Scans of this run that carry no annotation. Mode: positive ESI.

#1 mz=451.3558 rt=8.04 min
M/Z       int
123.065   0.65
175.154   0.97
177.162   0.65
188.154   1.00
189.166   0.86
201.166   0.78
203.173   0.74
227.185   0.68
360.272   0.66
391.323   0.66

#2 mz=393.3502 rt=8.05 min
M/Z       int
109.105   0.39
157.099   0.39
159.112   0.27
161.136   0.27
211.150   0.21
255.211   0.36
296.250   0.21
310.215   0.22
377.337   0.50
393.346   1.00

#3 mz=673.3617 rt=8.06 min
M/Z       int
115.076   0.39
117.092   0.54
175.131   0.42
227.130   0.32
249.074   0.32
291.204   0.30
383.201   0.41
509.274   0.41
671.471   0.37
673.365   1.00

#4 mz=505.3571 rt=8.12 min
M/Z       int
95.082    0.08
309.267   0.09
310.275   0.10
463.346   0.22
464.339   0.09
481.339   0.08
483.210   0.07
503.345   0.11
503.418   0.08
505.351   1.00

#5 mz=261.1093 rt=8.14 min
M/Z       int
127.074   0.10
261.110   1.00

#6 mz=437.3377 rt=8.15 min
M/Z       int
109.106   0.72
128.034   0.61
161.132   0.67
185.125   1.00
189.169   0.64
238.120   0.60
271.250   0.99
403.317   0.69
421.337   0.62
421.368   0.86

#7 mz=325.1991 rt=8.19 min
M/Z       int
95.086    0.45
165.166   0.12
203.185   0.13
267.272   0.32
285.244   0.19
285.275   0.44
303.295   0.43
304.270   0.17
307.265   0.12
325.199   1.00

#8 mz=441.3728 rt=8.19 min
M/Z       int
116.082   0.14
123.082   0.13
190.164   0.12
203.147   0.12
203.178   0.13
221.226   0.11
365.339   0.12
422.339   0.13
439.334   0.16
441.379   1.00

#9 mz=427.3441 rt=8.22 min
M/Z       int
95.086    0.17
97.069    0.35
106.050   0.19
125.060   1.00
143.070   0.87
191.180   0.17
267.265   0.52
408.367   0.16
409.330   0.40
411.372   0.15

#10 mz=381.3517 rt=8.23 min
M/Z       int
109.104   0.67
147.125   0.76
161.130   1.00
173.130   0.83
185.131   0.68
205.196   0.84
255.217   1.00
262.257   0.99
337.324   0.81
363.276   0.78

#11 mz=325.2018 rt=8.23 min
M/Z       int
99.064    0.15
121.159   0.05
135.126   0.09
137.130   0.16
204.142   0.12
222.090   0.08
235.249   0.10
275.271   0.08
307.261   0.16
325.198   1.00

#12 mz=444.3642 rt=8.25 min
M/Z       int
104.030   0.58
123.119   0.60
175.149   0.65
205.199   0.56
315.088   1.00
383.336   0.65
425.324   0.69
425.430   0.58
427.360   0.98
442.373   0.84

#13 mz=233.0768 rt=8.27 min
M/Z       int
232.151   0.13
232.168   0.10
232.211   0.11
233.030   0.17
233.077   1.00
233.190   0.11

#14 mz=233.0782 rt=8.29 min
M/Z       int
127.885   0.06
233.080   1.00

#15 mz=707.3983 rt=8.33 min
M/Z       int
117.095   0.07
175.126   0.08
233.162   0.10
337.082   0.08
365.138   0.18
577.241   0.08
651.331   0.12
704.525   0.08
705.356   0.06
707.395   1.00

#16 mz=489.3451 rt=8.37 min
M/Z       int
123.072   0.07
233.076   0.09
233.114   0.53
234.117   0.15
235.140   0.07
251.130   0.08
326.222   0.07
433.361   0.07
487.351   0.16
489.348   1.00

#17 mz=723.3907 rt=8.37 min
M/Z       int
99.085    0.07
101.097   0.07
117.094   0.10
175.113   0.07
233.180   0.08
505.326   0.15
667.318   0.10
668.339   0.08
721.508   0.13
723.392   1.00

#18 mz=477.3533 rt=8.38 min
M/Z       int
108.008   0.06
117.097   0.08
172.134   0.14
195.074   0.07
337.102   0.14
429.361   0.08
435.313   0.07
437.276   0.09
475.353   0.11
477.350   1.00

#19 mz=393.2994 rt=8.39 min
M/Z       int
113.134   0.04
133.093   0.06
145.087   0.04
147.118   0.04
149.023   1.00
150.026   0.20
167.035   0.24
187.151   0.05
279.162   0.10
391.293   0.03

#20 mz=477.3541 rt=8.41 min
M/Z       int
126.163   0.14
153.129   0.12
153.162   0.13
177.148   0.11
226.132   0.12
281.213   0.13
459.377   0.11
474.368   0.12
475.340   0.13
477.349   1.00

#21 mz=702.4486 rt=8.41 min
M/Z       int
101.097   0.41
249.003   1.00
267.012   0.53
295.002   0.58
297.027   0.58
313.013   0.67
425.130   0.33
481.217   0.34
611.344   0.81
613.350   0.60

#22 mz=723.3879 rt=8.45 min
M/Z       int
443.069   0.06
465.207   0.05
499.131   0.08
555.204   0.07
611.235   0.07
611.276   0.09
667.336   0.10
668.322   0.06
721.505   0.05
723.387   1.00

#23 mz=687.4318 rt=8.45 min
M/Z       int
225.024   0.37
251.021   0.53
267.011   0.40
295.006   0.39
297.023   1.00
315.032   0.65
371.080   0.51
427.157   0.73
481.206   0.35
483.215   0.75

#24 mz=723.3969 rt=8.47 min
M/Z       int
109.063   0.08
171.141   0.07
337.104   0.08
555.112   0.07
667.326   0.07
668.331   0.08
720.498   0.07
721.383   0.15
721.433   0.19
723.394   1.00

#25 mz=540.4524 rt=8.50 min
M/Z       int
93.067    0.11
97.103    0.13
126.092   0.14
166.130   0.11
193.159   0.12
282.281   0.12
335.253   0.12
522.458   0.31
524.433   0.11
540.456   1.00

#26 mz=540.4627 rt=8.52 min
M/Z       int
99.045    0.93
120.084   0.59
156.072   0.71
156.107   0.59
177.082   0.86
221.153   1.00
261.153   0.85
262.256   0.56
282.280   0.58
499.376   0.71

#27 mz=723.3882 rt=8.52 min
M/Z       int
206.083   0.18
297.166   0.17
325.121   0.18
325.206   0.22
337.108   0.24
379.163   0.22
469.241   0.18
721.414   0.19
721.472   0.17
723.385   1.00

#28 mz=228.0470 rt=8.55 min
M/Z       int
158.959   0.51
209.150   1.00
209.890   0.27

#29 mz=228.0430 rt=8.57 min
M/Z       int
109.915   0.05
111.097   0.15
133.096   0.13
137.123   0.14
204.976   0.13
228.046   1.00

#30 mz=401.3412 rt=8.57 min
M/Z       int
95.079    0.15
163.128   0.13
163.154   0.18
261.235   0.13
275.274   0.31
359.268   0.12
384.332   0.13
399.303   0.35
399.369   0.14
401.343   1.00

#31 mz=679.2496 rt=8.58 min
M/Z       int
195.127   0.15
211.090   0.16
291.196   0.14
337.101   1.00
338.105   0.16
365.137   0.96
366.092   0.16
366.137   0.73
517.363   0.22
677.453   0.62

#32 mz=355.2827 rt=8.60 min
M/Z       int
83.053    0.16
235.124   0.04
252.181   0.13
317.155   0.13
353.187   0.15
353.280   0.11
355.281   1.00

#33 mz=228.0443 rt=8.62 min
M/Z       int
89.052    0.11
95.080    0.14
127.111   0.09
228.043   1.00

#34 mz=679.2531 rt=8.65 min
M/Z       int
173.110   0.11
199.132   0.13
337.101   0.64
338.117   0.14
365.134   1.00
366.088   0.10
366.142   0.29
676.546   0.12
677.472   0.17
677.505   0.15

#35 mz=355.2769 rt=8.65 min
M/Z       int
140.038   1.00
153.134   0.51
189.161   0.51
222.067   0.59
312.321   0.56
335.329   0.47
353.298   0.82

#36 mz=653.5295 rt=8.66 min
M/Z       int
99.078    0.05
189.126   0.04
259.188   0.04
283.261   0.06
337.102   0.60
338.110   0.27
618.410   0.04
620.561   0.04
651.445   0.07
653.533   1.00

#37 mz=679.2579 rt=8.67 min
M/Z       int
108.086   0.12
211.096   0.10
337.104   0.90
338.090   0.17
365.017   0.10
365.136   1.00
366.137   0.25
399.306   0.11
677.439   0.12
677.484   0.13

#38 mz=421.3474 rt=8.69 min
M/Z       int
95.089    0.12
162.077   0.09
173.136   0.21
175.141   0.09
187.149   0.08
213.165   0.09
217.159   0.96
218.159   0.10
232.186   0.08
421.341   1.00

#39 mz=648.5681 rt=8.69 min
M/Z       int
255.180   0.15
255.235   0.63
256.238   0.17
269.247   0.26
283.266   1.00
284.256   0.20
337.110   0.70
338.069   0.13
338.110   0.20
648.565   0.65

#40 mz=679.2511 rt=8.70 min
M/Z       int
117.095   0.11
121.106   0.09
337.065   0.17
337.108   0.76
338.105   0.11
365.142   1.00
366.135   0.22
367.138   0.12
677.429   0.14
677.494   0.20

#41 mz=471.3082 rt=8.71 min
M/Z       int
125.057   0.06
145.116   0.07
175.094   0.07
295.204   0.07
306.323   0.05
431.378   0.06
432.345   0.06
450.766   0.05
469.382   0.08
471.303   1.00

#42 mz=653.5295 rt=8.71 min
M/Z       int
149.101   0.03
193.119   0.03
224.168   0.04
293.216   0.03
337.106   0.66
338.106   0.12
412.382   0.03
651.495   0.07
651.575   0.03
653.530   1.00

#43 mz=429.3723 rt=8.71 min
M/Z       int
111.121   0.16
183.113   0.17
205.193   0.18
224.177   0.15
241.187   0.13
344.126   0.15
396.246   0.14
411.370   0.13
427.373   0.14
429.367   1.00

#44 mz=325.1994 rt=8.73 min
M/Z       int
207.105   0.10
291.249   0.05
323.148   0.05
325.197   1.00

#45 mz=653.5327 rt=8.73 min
M/Z       int
111.120   0.04
171.141   0.04
257.239   0.05
337.104   0.59
338.103   0.22
650.471   0.05
651.438   0.04
651.490   0.08
651.527   0.08
653.531   1.00

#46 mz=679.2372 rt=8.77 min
M/Z       int
337.102   0.52
338.097   0.11
365.134   1.00
366.134   0.23
383.132   0.11
663.406   0.12
663.461   0.11
663.492   0.11
664.460   0.13
677.484   0.12

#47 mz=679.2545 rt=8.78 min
M/Z       int
337.102   0.50
338.094   0.12
365.134   1.00
366.118   0.15
439.188   0.15
551.307   0.15
663.443   0.27
664.428   0.13
664.458   0.11
677.489   0.18

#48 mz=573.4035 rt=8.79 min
M/Z       int
251.233   0.16
279.233   0.16
281.260   0.16
298.252   0.23
317.069   0.16
317.166   1.00
365.142   0.18
570.433   0.16
571.378   0.17
573.407   0.92

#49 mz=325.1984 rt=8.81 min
M/Z       int
142.091   0.12
323.188   0.11
325.196   1.00

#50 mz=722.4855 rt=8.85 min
M/Z       int
327.078   0.33
439.199   0.46
495.267   0.61
496.264   0.29
551.319   0.53
607.392   0.31
608.390   0.33
663.444   1.00
664.462   0.51
685.431   0.50

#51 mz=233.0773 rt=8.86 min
M/Z       int
233.046   0.23
233.076   1.00
233.564   0.06

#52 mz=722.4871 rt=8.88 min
M/Z       int
327.078   0.26
383.141   0.30
439.205   0.66
495.263   0.39
551.328   0.57
607.398   0.37
663.452   1.00
664.415   0.21
664.460   0.41
685.425   0.46

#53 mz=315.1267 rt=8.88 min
M/Z       int
148.965   0.20
149.063   1.00
149.193   0.04
149.812   0.06
150.066   0.06
150.947   0.09
245.235   0.18
253.218   0.12
256.239   0.16
299.200   0.17

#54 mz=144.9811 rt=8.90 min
M/Z       int
121.957   0.62
121.969   0.50
122.970   0.24
123.969   0.11
131.963   0.18
144.984   1.00

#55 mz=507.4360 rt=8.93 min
M/Z       int
95.086    0.84
129.077   0.96
209.115   0.70
219.184   0.61
222.101   0.92
225.082   0.58
421.303   0.61
465.290   0.82
505.383   1.00
505.484   0.65

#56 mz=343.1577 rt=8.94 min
M/Z       int
105.026   0.11
163.076   1.00
164.075   0.11
211.168   0.09
309.195   0.05
324.221   0.08
327.173   0.06
340.339   0.06
341.242   0.17
341.360   0.43

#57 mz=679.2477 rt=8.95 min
M/Z       int
337.108   0.43
365.132   1.00
366.133   0.35
439.205   0.18
495.259   0.08
551.333   0.10
663.424   0.10
663.465   0.14
664.467   0.09
677.489   0.11

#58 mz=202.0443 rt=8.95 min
M/Z       int
174.051   0.21
200.053   0.28
202.045   1.00

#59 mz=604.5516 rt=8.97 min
M/Z       int
255.229   1.00
256.237   0.08
269.245   0.17
270.254   0.12
283.263   0.97
284.254   0.14
317.018   0.07
365.126   0.12
397.354   0.10
587.512   0.07

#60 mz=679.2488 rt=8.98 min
M/Z       int
115.080   0.08
217.176   0.07
310.288   0.08
311.162   0.08
337.100   0.59
338.098   0.08
365.139   1.00
551.342   0.08
663.448   0.27
677.569   0.10

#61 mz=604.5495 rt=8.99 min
M/Z       int
255.231   0.61
256.232   0.12
257.240   0.05
269.247   0.17
270.240   0.05
283.262   1.00
284.263   0.32
412.368   0.08
587.503   0.08
604.543   0.23

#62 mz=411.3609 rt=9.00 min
M/Z       int
101.061   0.85
205.202   0.75
219.194   0.74
293.325   0.69
309.253   0.62
324.324   0.74
391.329   0.63
409.192   0.71
409.249   0.71
409.342   1.00

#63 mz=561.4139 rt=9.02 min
M/Z       int
121.100   0.24
142.160   0.14
243.250   0.15
270.229   0.15
283.271   0.18
297.292   0.14
406.226   0.14
442.359   0.18
559.384   0.22
561.414   1.00

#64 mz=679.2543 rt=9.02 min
M/Z       int
107.079   0.06
251.118   0.07
337.106   0.47
338.089   0.12
338.111   0.11
365.136   1.00
366.087   0.06
366.109   0.07
366.144   0.21
676.568   0.09

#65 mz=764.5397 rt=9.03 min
M/Z       int
85.084    0.16
221.153   0.20
283.263   1.00
285.144   0.14
293.211   0.30
337.097   0.18
407.341   0.15
579.340   0.14
761.533   0.22
762.527   0.25

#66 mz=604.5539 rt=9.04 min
M/Z       int
255.234   0.21
256.241   0.17
269.251   0.42
283.255   1.00
284.246   0.16
284.265   0.19
321.234   0.16
365.144   0.23
602.464   0.41
604.553   0.52

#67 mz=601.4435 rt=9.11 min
M/Z       int
169.128   0.14
177.136   0.17
259.165   0.16
269.243   0.16
283.211   0.18
283.261   0.27
317.171   1.00
318.170   0.32
599.460   0.19
601.439   0.96

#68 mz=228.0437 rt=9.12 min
M/Z       int
82.950    0.07
147.075   0.13
177.940   0.05
209.152   0.09
228.045   1.00

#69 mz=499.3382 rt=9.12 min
M/Z       int
165.156   0.59
169.066   0.60
211.173   0.35
215.104   1.00
216.107   0.60
441.219   0.65
458.349   0.44
483.400   0.36
496.428   0.56
497.365   0.43

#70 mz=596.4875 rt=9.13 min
M/Z       int
195.089   0.39
277.140   0.34
277.179   0.75
295.192   1.00
296.087   0.19
296.195   0.32
317.165   0.20
365.147   0.19
411.361   0.30
593.477   0.25

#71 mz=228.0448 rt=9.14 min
M/Z       int
109.102   0.14
127.105   0.17
151.097   0.12
228.041   1.00

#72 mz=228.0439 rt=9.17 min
M/Z       int
90.976    1.00
209.146   0.47

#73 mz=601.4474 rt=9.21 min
M/Z       int
257.167   0.08
279.190   0.07
317.176   0.80
318.176   0.22
365.138   0.11
411.358   0.31
412.371   0.11
599.327   0.07
599.430   0.18
601.442   1.00

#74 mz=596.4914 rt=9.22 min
M/Z       int
149.090   0.29
183.103   0.43
209.102   0.28
217.157   0.29
241.147   0.27
245.223   0.26
277.179   0.53
295.187   1.00
296.188   0.45
411.367   0.75

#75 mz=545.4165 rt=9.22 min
M/Z       int
101.065   0.13
212.139   0.32
214.118   0.13
233.117   0.85
259.138   0.17
283.231   0.17
291.172   0.16
383.391   0.15
543.386   0.29
545.417   1.00

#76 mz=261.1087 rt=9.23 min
M/Z       int
227.154   0.56
259.096   0.50
259.130   1.00

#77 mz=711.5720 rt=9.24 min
M/Z       int
175.115   0.07
175.134   0.06
270.240   0.07
284.261   0.07
309.285   0.09
365.135   0.09
366.128   0.10
445.281   0.06
709.517   0.07
711.569   1.00

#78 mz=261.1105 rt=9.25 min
M/Z       int
169.125   0.06
178.125   0.05
228.874   0.06
261.114   1.00

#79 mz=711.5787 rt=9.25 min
M/Z       int
117.068   0.57
117.092   0.95
175.126   0.40
210.113   0.41
233.112   0.41
233.161   0.51
290.105   0.40
365.122   1.00
407.421   0.40
709.542   0.55

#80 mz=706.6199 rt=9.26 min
M/Z       int
269.245   0.36
283.263   1.00
284.262   0.25
337.108   0.15
365.086   0.19
365.137   0.88
366.124   0.21
453.220   0.16
703.549   0.12
706.618   0.73

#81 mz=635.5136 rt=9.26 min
M/Z       int
135.090   0.07
187.136   0.07
227.160   0.07
261.193   0.07
349.244   0.08
376.201   0.09
411.378   0.08
633.463   0.21
633.519   0.08
635.515   1.00

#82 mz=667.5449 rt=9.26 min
M/Z       int
267.167   0.10
293.158   0.10
325.204   0.11
351.257   0.08
365.129   0.12
503.402   0.08
631.296   0.09
664.611   0.10
665.502   0.12
667.550   1.00

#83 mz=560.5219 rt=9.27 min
M/Z       int
255.234   0.53
256.223   0.14
261.114   0.06
269.248   0.21
283.209   0.09
283.259   1.00
284.269   0.10
543.500   0.36
544.502   0.07
545.525   0.06

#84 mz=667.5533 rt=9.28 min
M/Z       int
191.177   0.61
245.148   0.73
281.185   0.61
284.259   0.61
325.191   0.82
355.068   0.63
652.609   0.79
664.489   0.68
665.536   0.85
665.567   1.00

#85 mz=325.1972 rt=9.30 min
M/Z       int
136.977   0.04
282.106   0.05
325.196   1.00

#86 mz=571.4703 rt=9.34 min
M/Z       int
189.114   0.04
234.181   0.04
239.175   0.06
261.114   0.05
261.153   0.07
337.085   0.05
398.375   0.03
411.361   1.00
412.366   0.33
413.368   0.05

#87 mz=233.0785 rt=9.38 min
M/Z       int
232.125   0.07
232.164   0.10
232.973   0.03
233.078   1.00

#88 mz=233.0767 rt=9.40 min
M/Z       int
131.002   0.04
190.893   0.08
233.076   1.00

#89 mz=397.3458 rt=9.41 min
M/Z       int
83.054    0.51
101.067   0.44
109.109   0.47
159.104   0.62
163.153   0.50
174.133   0.53
337.104   0.86
338.112   0.42
395.342   0.49
395.375   1.00

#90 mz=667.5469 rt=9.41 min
M/Z       int
167.105   0.03
267.124   0.04
351.322   0.03
365.130   0.06
664.561   0.03
664.610   0.04
665.484   0.05
665.533   0.09
665.576   0.06
667.545   1.00

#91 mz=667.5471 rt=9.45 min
M/Z       int
164.163   0.02
227.198   0.05
284.267   0.04
300.208   0.02
365.130   0.03
399.329   0.02
649.574   0.03
664.565   0.03
665.551   0.07
667.541   1.00

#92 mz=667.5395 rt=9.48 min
M/Z       int
227.175   0.10
227.203   0.39
284.267   0.11
325.204   0.12
349.192   0.10
366.133   0.11
411.304   0.10
665.508   0.15
665.565   0.28
667.540   1.00

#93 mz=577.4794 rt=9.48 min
M/Z       int
163.153   0.06
183.101   0.07
261.116   0.07
283.255   0.08
319.221   0.10
337.119   0.07
338.047   0.08
365.145   0.08
575.449   0.09
577.472   1.00

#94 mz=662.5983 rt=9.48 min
M/Z       int
119.090   0.12
227.201   0.73
255.226   0.12
269.242   0.31
270.251   0.17
283.209   0.12
283.262   1.00
284.269   0.27
309.281   0.13
474.248   0.12

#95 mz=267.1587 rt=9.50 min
M/Z       int
192.823   0.05
193.000   0.09
267.155   1.00

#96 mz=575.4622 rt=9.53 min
M/Z       int
91.052    0.52
125.091   0.52
147.115   0.53
213.128   0.65
217.198   0.61
233.119   0.60
261.097   0.74
298.247   0.55
337.104   0.71
365.134   1.00

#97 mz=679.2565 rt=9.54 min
M/Z       int
283.226   0.14
283.262   0.37
337.104   0.55
338.101   0.10
365.134   1.00
366.138   0.30
367.138   0.08
379.257   0.08
676.601   0.16
677.484   0.09

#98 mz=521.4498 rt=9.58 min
M/Z       int
105.067   0.16
147.111   0.09
197.155   0.14
330.840   0.10
415.006   0.12
416.351   0.08
506.508   0.07
518.384   0.08
519.354   0.08
521.450   1.00

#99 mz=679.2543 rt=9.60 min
M/Z       int
283.261   0.20
337.105   0.54
338.096   0.13
361.241   0.06
365.050   0.06
365.136   1.00
366.140   0.24
676.556   0.07
676.615   0.15
677.522   0.09

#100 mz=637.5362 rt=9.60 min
M/Z       int
200.156   0.13
221.103   0.10
221.146   0.11
293.176   0.11
325.248   0.18
337.105   0.19
451.310   0.10
622.559   0.10
635.523   0.20
637.529   1.00

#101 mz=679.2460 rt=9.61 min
M/Z       int
283.262   0.23
284.262   0.07
337.107   0.66
338.100   0.19
339.116   0.06
365.135   1.00
366.136   0.28
676.601   0.17
677.498   0.11
677.612   0.12

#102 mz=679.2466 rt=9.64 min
M/Z       int
283.261   0.55
337.053   0.09
337.108   0.73
338.095   0.07
365.129   1.00
366.138   0.11
676.601   0.15
677.485   0.08
677.566   0.10
677.600   0.09

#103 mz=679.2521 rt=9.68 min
M/Z       int
283.264   0.25
284.264   0.05
337.104   0.52
338.112   0.10
365.133   1.00
366.137   0.22
676.553   0.06
676.618   0.12
677.508   0.05
677.627   0.09

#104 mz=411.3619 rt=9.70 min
M/Z       int
109.066   0.05
157.099   0.06
203.151   0.06
211.140   0.06
232.211   0.10
267.184   0.10
287.240   0.07
369.303   0.08
393.357   0.06
411.356   1.00

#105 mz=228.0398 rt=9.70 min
M/Z       int
90.976    0.11
158.970   0.10
228.043   1.00

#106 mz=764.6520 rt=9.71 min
M/Z       int
269.245   0.30
283.077   0.15
283.199   0.19
283.254   1.00
284.263   0.50
297.238   0.20
311.292   0.25
325.290   0.23
705.508   0.27
764.658   0.70

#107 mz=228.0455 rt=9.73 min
M/Z       int
163.961   0.05
167.140   0.07
209.152   0.12
228.048   1.00

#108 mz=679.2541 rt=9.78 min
M/Z       int
283.259   0.20
284.269   0.04
337.100   0.41
338.107   0.17
365.135   1.00
366.138   0.29
393.353   0.04
676.554   0.07
676.614   0.09
677.542   0.05

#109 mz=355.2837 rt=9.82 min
M/Z       int
200.784   0.35
221.993   1.00
222.057   0.88
277.290   0.69
310.325   0.82
311.227   0.84
353.165   0.84
353.282   0.84

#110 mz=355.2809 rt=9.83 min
M/Z       int
290.808   0.08
319.192   0.11
353.123   0.12
353.258   0.06
353.299   0.06
355.282   1.00

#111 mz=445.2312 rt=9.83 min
M/Z       int
196.768   0.76
197.941   0.33
217.195   1.00
231.022   0.87
259.036   0.91
289.257   0.24
333.123   0.96
389.156   0.47
443.272   0.91
443.314   0.98

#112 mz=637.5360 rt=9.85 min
M/Z       int
159.016   0.05
233.082   0.05
325.186   0.07
337.124   0.05
447.286   0.07
467.289   0.05
589.584   0.05
634.586   0.06
635.522   0.06
637.535   1.00

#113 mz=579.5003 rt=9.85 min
M/Z       int
124.117   0.80
167.107   0.81
266.141   0.63
267.138   0.71
337.053   0.99
337.100   0.67
353.268   1.00
562.540   0.69
576.398   0.90
576.445   0.74

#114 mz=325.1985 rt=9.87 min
M/Z       int
158.970   0.09
212.991   0.04
261.847   0.09
307.247   0.10
325.199   1.00

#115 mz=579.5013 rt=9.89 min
M/Z       int
233.084   0.01
239.216   0.02
262.086   0.01
264.182   0.01
269.204   0.01
337.113   0.02
339.126   0.01
366.151   0.01
576.528   0.02
579.496   1.00

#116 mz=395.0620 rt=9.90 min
M/Z       int
101.060   0.20
137.136   0.20
187.148   0.16
215.180   0.14
225.887   0.20
313.287   0.16
327.055   0.20
337.105   1.00
338.129   0.16
379.325   0.22

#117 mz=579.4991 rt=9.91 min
M/Z       int
206.125   0.02
233.223   0.02
267.155   0.04
339.115   0.02
355.285   0.02
420.976   0.01
514.777   0.02
564.665   0.02
576.397   0.02
579.498   1.00

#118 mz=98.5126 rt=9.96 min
M/Z       int
87.007    0.66
90.665    0.10
97.009    0.62
98.516    1.00

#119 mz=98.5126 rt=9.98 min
M/Z       int
86.987    0.29
87.003    0.64
90.948    1.00

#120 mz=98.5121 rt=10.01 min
M/Z       int
87.006    1.00
95.954    0.65
96.011    0.76
97.010    0.73

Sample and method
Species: Homo sapiens
Mass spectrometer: maXis
Preparation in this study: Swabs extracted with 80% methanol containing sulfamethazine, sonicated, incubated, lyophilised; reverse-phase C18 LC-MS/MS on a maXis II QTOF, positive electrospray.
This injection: extract: 80% methanol; material: skin swab; treatment: decomposition of donor body outdoors; clinical group: deceased; method: reverse phase C18, positive ESI, maXis II
Dataset: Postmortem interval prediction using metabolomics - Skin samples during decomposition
